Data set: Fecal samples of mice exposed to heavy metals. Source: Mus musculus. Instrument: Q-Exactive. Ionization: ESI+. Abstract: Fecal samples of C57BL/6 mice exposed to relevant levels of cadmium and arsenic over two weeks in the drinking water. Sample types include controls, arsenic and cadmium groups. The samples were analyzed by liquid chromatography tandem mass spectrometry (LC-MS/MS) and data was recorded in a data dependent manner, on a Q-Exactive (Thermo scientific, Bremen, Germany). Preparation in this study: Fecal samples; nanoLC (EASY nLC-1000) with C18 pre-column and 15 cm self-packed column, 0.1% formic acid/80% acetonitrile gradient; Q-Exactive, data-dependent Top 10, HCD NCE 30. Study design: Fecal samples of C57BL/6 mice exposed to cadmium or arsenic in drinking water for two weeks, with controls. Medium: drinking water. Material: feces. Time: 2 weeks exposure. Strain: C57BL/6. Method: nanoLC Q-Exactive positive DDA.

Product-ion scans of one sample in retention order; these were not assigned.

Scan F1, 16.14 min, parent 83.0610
#Product m/z | abundance
53.0393 | 4.9
55.0552 | 100.0
62.9846 | 5.6
83.0610 | 31.8

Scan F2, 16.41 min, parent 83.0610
#Product m/z | abundance
53.0397 | 5.4
55.0552 | 100.0
63.9842 | 3.8
83.0610 | 41.0

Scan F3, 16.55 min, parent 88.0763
#Product m/z | abundance
61.0293 | 37.3
72.0452 | 53.4
88.0763 | 100.0

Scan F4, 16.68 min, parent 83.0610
#Product m/z | abundance
55.0552 | 100.0
68.6210 | 5.5
77.2404 | 6.1
78.3258 | 5.7
83.0612 | 39.1

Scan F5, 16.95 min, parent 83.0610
#Product m/z | abundance
55.0552 | 100.0
78.0946 | 6.8
83.0611 | 40.3

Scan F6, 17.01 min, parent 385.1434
#Product m/z | abundance
124.0761 | 10.1
180.1022 | 100.0
303.1710 | 12.0

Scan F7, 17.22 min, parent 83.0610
#Product m/z | abundance
55.0552 | 100.0
79.0375 | 8.5
83.0611 | 42.7

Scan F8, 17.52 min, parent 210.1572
#Product m/z | abundance
98.9847 | 100.0
210.1576 | 19.3

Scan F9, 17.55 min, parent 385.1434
#Product m/z | abundance
124.0760 | 10.1
180.1021 | 100.0
303.1706 | 10.6

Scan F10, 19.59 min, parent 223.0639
#Product m/z | abundance
62.9598 | 21.6
149.0237 | 100.0
193.8965 | 26.0
223.0633 | 58.1
